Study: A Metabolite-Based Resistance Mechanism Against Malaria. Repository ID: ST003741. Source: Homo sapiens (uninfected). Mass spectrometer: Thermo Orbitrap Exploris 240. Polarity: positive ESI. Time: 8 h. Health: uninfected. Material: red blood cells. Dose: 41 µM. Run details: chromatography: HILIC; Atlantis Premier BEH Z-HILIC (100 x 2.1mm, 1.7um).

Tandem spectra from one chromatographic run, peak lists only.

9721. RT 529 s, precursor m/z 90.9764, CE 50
46.0960|825;
51.3108|936;
55.6091|869;
83.6462|959;
85.5104|886;
86.2366|883;
86.3373|821;
89.2113|999

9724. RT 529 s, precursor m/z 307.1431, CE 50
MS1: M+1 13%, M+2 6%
60.9426|777;
123.0419|904;
259.1270|971;
261.1370|999;
282.9587|823;
283.1866|837

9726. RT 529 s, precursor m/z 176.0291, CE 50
60.0807|999;
91.9678|517;
117.0544|492;
170.1197|496

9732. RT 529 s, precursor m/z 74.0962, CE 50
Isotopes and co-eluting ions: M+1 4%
46.0651|103;
74.0964|999

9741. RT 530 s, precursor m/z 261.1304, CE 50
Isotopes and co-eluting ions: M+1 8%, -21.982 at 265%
66.8959|265;
72.5520|252;
86.0964|399;
129.7692|239;
261.1317|999

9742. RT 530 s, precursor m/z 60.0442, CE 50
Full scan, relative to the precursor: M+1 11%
42.0338|23;
43.0177|356;
60.0443|999

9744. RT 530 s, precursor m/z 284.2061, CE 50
95.2272|913;
107.4827|999;
272.4068|874

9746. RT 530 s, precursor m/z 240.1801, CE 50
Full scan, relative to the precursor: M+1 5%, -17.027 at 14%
52.0059|943;
57.3790|777;
61.7222|932;
129.9561|926;
148.3513|842;
192.2080|999

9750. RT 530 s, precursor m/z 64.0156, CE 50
42.0532|999;
45.4596|839;
46.2607|857;
48.3356|868;
50.8654|882;
54.7269|835

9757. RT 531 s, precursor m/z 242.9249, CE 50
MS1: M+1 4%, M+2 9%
74.7722|999;
75.0548|858;
78.3592|840;
99.4076|721;
110.3453|784;
144.4477|814

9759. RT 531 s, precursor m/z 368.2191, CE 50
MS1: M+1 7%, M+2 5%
73.4597|849;
77.3098|897;
82.2623|771;
83.3934|999;
84.7781|861;
91.0331|811;
91.3467|792;
91.7091|736;
96.8190|902;
254.8745|868

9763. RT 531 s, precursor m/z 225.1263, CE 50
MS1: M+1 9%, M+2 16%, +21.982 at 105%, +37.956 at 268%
58.0650|999;
70.9769|417;
122.0507|428;
168.0685|455;
225.1291|540

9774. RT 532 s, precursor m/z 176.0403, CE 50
60.0806|424;
86.9928|301;
117.0548|313;
134.0189|999;
176.0411|326

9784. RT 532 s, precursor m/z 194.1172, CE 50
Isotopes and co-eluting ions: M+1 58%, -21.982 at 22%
58.0651|324;
107.0493|289;
135.0439|999;
194.1169|597

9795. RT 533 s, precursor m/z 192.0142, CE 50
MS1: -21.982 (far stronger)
67.3508|999

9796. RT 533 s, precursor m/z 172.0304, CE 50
40.9612|999;
58.0321|253;
67.0543|472;
109.8437|258;
126.1014|351;
144.0090|234;
144.8598|236

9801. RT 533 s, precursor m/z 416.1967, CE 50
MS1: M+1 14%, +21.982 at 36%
85.9774|284;
124.9063|294;
136.0483|717;
150.9101|290;
154.0585|999

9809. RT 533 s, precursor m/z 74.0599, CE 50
46.0650|999;
74.0600|55

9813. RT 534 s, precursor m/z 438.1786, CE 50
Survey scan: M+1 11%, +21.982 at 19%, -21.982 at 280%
53.9998|86;
86.9923|100;
89.0594|97;
110.0819|95;
134.0191|320;
136.0483|100;
176.0406|999;
361.3718|91

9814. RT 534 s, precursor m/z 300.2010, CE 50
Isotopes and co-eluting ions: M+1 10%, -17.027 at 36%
106.8133|999;
282.1477|884

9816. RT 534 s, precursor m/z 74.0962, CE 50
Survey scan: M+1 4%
46.0650|103;
74.0963|999

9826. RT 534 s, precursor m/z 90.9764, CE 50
41.7016|802;
46.3081|999;
57.6991|869;
64.4921|972

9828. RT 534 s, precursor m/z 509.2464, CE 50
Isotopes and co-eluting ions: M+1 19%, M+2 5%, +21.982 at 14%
144.9937|327;
153.8425|318;
247.1088|999;
351.2640|294;
501.9056|323

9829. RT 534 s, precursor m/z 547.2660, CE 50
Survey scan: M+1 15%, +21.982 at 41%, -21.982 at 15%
69.9060|471;
70.2175|580;
74.6033|510;
92.3183|595;
154.0589|999;
173.8892|566

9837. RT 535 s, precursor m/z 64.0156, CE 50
50.6141|999;
58.6311|938;
59.3696|879

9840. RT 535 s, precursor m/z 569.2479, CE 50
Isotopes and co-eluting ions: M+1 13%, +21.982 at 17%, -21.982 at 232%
70.7653|456;
91.3892|510;
91.6645|519;
176.0405|999;
458.2977|457

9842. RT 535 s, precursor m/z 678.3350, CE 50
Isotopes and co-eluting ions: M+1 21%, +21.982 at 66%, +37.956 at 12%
89.8927|414;
127.1172|359;
136.0481|764;
154.0593|999;
239.0487|396;
262.7578|369

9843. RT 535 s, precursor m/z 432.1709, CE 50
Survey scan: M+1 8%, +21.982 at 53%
70.8555|999;
83.3004|932;
132.2770|947;
155.9556|978

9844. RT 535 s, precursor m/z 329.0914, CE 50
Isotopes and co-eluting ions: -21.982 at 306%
62.8866|100;
63.8893|107;
86.0207|91;
134.0185|462;
176.0405|999

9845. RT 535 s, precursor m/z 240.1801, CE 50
51.3610|828;
53.8274|854;
104.7529|914;
153.6994|965;
169.9942|784;
237.6124|999

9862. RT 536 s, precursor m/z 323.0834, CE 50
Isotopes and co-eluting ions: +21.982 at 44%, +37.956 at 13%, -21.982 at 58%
152.1757|392;
192.0139|999;
219.1212|382;
270.0222|381

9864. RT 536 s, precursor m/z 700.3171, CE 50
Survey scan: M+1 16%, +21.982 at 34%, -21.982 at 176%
134.0187|414;
176.0406|999;
579.5376|287;
588.6722|285

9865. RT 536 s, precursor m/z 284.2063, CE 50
55.8770|862;
59.5661|783;
61.4407|749;
81.8889|956;
94.9932|871;
103.3666|830;
142.5563|783;
218.7998|999

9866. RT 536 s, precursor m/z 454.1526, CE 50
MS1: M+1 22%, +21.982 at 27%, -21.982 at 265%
134.1455|647;
136.9094|562;
153.1157|648;
192.0148|999;
223.9568|555

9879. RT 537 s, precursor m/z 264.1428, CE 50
56.0488|163;
90.0550|484;
91.0582|313;
132.0766|999;
133.0802|556;
149.0041|185

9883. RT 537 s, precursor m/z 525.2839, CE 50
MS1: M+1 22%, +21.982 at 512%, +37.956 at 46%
56.8752|452;
58.7787|472;
65.2711|455;
67.2332|465;
132.0775|999;
142.9917|470;
159.3927|465;
212.6079|468;
411.6075|471;
451.2202|426

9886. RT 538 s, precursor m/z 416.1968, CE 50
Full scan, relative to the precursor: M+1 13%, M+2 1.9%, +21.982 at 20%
136.0482|999;
154.0587|717;
211.7542|86;
223.1024|96

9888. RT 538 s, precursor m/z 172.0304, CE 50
40.9612|999;
55.2383|126;
57.5103|109;
58.8552|106;
71.1557|111;
109.1008|144;
109.6615|110;
110.3077|120;
115.1759|116;
126.1015|184

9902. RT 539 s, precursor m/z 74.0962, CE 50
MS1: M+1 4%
46.0651|106;
74.0964|999

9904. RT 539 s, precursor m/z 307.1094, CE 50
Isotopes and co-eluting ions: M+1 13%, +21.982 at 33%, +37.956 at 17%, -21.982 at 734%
86.9929|125;
87.1004|43;
134.0187|535;
136.0482|68;
147.9723|48;
158.0302|123;
175.1757|52;
176.0407|999;
270.7068|48

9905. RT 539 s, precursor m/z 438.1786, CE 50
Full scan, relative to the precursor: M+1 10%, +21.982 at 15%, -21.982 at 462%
60.9752|59;
86.9927|101;
134.0188|387;
176.0404|999;
194.0683|61;
369.0506|65

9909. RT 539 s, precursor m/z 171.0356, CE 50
46.0651|999;
72.0445|781;
89.0707|266;
139.0116|225

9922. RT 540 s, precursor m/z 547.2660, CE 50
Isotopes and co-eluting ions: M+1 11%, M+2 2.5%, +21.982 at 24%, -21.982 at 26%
136.0485|777;
154.0588|999;
399.4299|353;
444.7663|374;
537.2446|369

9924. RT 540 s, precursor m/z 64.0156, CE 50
46.7608|873;
52.4386|999;
52.9158|836

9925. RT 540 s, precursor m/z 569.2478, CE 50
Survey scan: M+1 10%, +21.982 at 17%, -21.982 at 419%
134.0187|428;
176.0406|999;
270.3015|254;
301.1290|231;
301.7207|263

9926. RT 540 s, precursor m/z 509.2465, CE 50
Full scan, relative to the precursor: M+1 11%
68.6773|259;
75.6267|254;
93.6720|250;
102.5324|238;
247.1093|999;
375.1252|265

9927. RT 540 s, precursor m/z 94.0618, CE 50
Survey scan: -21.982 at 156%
47.0531|999;
48.2229|79;
48.4210|84;
49.3859|68;
94.0654|77

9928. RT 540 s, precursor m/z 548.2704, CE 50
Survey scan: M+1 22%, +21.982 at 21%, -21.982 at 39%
108.9816|878;
133.9962|999;
149.8060|796;
348.6855|841;
459.0845|882

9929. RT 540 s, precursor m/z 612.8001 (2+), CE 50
136.0482|850;
136.3108|697;
1003.4443|999

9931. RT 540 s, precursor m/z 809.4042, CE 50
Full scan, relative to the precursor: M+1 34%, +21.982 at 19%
102.7925|258;
136.0482|665;
151.0733|266;
154.0592|999

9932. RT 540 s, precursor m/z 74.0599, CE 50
46.0650|999;
74.0599|63

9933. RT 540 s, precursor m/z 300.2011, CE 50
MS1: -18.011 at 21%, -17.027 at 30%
69.7147|838;
69.9750|894;
97.7177|917;
151.5667|751;
161.6421|999;
287.3801|819

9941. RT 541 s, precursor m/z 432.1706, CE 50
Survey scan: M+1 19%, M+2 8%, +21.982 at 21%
57.0767|639;
58.0082|618;
59.8890|624;
66.5869|743;
131.2948|661;
164.5291|635;
228.4327|999;
255.5673|718;
355.5942|641

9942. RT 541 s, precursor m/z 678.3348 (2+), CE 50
153.7930|133;
154.0584|999;
157.4622|170;
215.5292|156;
237.6752|134;
503.7003|190;
547.0352|146;
596.2395|140;
704.1072|141

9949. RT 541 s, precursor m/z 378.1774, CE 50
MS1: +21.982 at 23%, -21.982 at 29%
57.3828|373;
76.6872|362;
175.9652|366;
247.1096|999

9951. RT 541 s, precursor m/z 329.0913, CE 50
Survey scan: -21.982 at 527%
62.3531|88;
86.9928|129;
88.2519|106;
134.0190|424;
143.7403|93;
174.7106|112;
176.0407|999

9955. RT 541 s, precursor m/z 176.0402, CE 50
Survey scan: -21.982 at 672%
60.0807|145;
86.9929|182;
134.0187|999;
158.0302|215;
176.0416|338

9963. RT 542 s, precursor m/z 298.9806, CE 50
70.4221|999;
165.0803|806;
285.0535|976

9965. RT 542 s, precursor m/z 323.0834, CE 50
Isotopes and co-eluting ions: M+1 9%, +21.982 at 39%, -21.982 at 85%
132.9275|302;
192.0149|999;
269.7939|297;
309.0730|322

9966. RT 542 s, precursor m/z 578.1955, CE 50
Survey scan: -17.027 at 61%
94.7703|931;
176.9910|999

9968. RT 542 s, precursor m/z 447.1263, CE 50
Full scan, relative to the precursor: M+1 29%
189.1979|799;
192.9217|799;
318.9702|999;
430.0330|851;
445.0143|808

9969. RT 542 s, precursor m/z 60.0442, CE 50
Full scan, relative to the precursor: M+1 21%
43.0178|367;
60.0443|999

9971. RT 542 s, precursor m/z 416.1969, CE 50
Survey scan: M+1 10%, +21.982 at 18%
55.9379|105;
65.5700|109;
82.4848|102;
96.1632|95;
106.2243|106;
136.0480|954;
149.3287|105;
154.0583|999;
160.5962|108

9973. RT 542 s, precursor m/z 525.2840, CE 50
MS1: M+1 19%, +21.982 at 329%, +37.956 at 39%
85.1525|356;
86.7122|289;
132.0768|999;
163.2427|286;
246.8523|257

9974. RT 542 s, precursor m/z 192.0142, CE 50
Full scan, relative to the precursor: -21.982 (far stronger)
43.3132|790;
55.7359|905;
63.2667|999;
95.5353|922;
97.1942|908;
117.6871|821;
125.7281|878;
130.0495|854;
176.2426|932

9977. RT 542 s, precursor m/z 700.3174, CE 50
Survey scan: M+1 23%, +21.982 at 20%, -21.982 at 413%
85.3752|342;
176.0403|999;
189.0145|292;
471.9702|308

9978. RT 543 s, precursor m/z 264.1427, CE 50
90.0551|541;
91.0588|318;
129.0240|205;
132.0770|999;
133.0803|593

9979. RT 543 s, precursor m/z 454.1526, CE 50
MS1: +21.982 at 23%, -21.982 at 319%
91.9765|926;
112.9596|992;
154.8189|999;
306.9836|928

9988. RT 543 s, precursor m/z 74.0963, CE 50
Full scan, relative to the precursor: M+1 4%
46.0650|108;
74.0964|999

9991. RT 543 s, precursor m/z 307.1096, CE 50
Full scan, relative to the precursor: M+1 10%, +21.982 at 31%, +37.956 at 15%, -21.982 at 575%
134.0190|859;
153.1035|216;
159.8952|254;
176.0407|999;
290.8633|221

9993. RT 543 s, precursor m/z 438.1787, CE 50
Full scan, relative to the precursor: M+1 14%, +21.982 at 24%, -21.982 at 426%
65.9700|281;
134.0187|428;
176.0405|999;
304.3431|351

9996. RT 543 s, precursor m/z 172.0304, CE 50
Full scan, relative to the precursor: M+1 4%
40.9612|999;
111.8962|149;
115.0484|159;
126.1010|252;
128.1397|152;
133.8210|207

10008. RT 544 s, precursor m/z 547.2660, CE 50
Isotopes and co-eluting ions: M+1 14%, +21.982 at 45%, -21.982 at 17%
66.1008|823;
68.2477|946;
90.5402|999;
91.7089|821;
111.4440|958

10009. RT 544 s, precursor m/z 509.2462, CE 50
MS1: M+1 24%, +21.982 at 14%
60.8479|210;
93.2102|215;
144.9944|335;
247.1097|999

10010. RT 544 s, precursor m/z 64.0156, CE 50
47.1942|933;
54.0601|999;
62.0745|809

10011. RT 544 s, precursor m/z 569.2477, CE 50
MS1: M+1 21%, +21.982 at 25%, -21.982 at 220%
99.9832|990;
102.0667|999;
116.8379|861;
184.0324|863;
366.2247|915

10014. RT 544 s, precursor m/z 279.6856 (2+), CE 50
68.0248|240;
92.1481|224;
94.7467|274;
108.2166|243;
195.7156|238;
206.1528|458;
223.5853|242;
279.6858|999;
336.9919|223;
486.3470|244

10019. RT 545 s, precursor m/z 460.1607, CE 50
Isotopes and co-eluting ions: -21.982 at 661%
105.0050|616;
155.9446|584;
176.0408|999;
198.7971|692;
336.9574|701

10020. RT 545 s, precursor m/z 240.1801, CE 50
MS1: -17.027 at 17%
130.3925|919;
130.5066|999

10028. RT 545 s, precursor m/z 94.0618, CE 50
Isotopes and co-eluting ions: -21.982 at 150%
41.9631|63;
47.0532|999;
94.0647|192

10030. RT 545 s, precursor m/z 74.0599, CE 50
46.0650|999;
74.0599|58

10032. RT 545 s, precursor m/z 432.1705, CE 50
68.3912|837;
77.6178|910;
147.7151|999;
163.2774|826;
172.1899|952;
305.6195|997

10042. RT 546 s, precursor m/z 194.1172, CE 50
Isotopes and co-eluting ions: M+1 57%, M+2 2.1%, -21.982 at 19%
58.0650|341;
107.0494|292;
135.0439|999;
194.1174|495

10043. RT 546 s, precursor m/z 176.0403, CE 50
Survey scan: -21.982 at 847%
55.0869|552;
115.9305|591;
134.0189|999;
176.0407|903

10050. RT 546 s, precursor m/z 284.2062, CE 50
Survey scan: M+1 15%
66.9514|999;
81.0421|844;
94.9574|916;
104.8612|882

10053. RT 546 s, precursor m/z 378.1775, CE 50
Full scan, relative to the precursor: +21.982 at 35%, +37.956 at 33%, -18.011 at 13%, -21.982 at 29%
68.1345|999;
85.6367|829;
148.7659|810;
318.6318|960

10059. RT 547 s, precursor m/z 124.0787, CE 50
59.0594|696;
77.0700|999;
106.0685|279;
124.0771|182

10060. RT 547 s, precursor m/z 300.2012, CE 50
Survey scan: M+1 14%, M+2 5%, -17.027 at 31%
63.2153|916;
83.9304|999;
84.8829|937;
94.7679|933;
238.0231|852

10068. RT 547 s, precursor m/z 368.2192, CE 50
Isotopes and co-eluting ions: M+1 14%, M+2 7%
50.3901|999;
62.9375|785;
71.1132|809;
73.1748|819;
74.0940|837;
116.6442|915;
221.5946|762;
274.5372|856

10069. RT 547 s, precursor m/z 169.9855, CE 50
43.3623|504;
44.3363|475;
45.4338|449;
90.6452|630;
131.5959|502;
142.1830|518;
169.9855|999

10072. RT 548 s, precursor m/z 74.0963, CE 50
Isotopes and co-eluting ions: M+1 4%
46.0650|100;
74.0964|999

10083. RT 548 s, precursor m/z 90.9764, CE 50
45.0532|851;
50.0702|953;
50.9407|786;
52.9803|999;
54.9280|814;
56.9057|864;
59.0572|882;
65.0206|805;
89.0749|849

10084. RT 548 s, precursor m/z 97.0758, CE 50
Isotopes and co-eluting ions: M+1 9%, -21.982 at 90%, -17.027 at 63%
54.4399|83;
97.0758|999

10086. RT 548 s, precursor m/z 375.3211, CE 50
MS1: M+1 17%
53.0233|999;
55.9197|939;
67.0434|879;
104.1411|960

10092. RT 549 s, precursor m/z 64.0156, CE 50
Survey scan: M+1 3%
53.2387|999;
59.3323|768

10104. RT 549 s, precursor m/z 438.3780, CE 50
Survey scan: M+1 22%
81.8155|892;
126.5066|999;
139.8575|981;
235.1932|967

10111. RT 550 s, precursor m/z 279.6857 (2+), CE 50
70.0652|245;
84.0809|243;
120.0806|397;
158.2338|105;
183.1496|201;
206.1516|414;
279.6860|999;
306.2167|168;
342.6205|119;
452.7402|116

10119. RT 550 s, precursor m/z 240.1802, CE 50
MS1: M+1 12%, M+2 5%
51.8156|835;
140.8169|995;
199.9072|999;
216.4787|888

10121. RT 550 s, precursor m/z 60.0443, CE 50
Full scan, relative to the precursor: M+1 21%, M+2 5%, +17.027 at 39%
42.0337|21;
43.0178|365;
60.0443|999

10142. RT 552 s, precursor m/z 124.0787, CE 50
59.0594|716;
60.0434|63;
77.0700|999;
106.0680|225;
124.0780|128
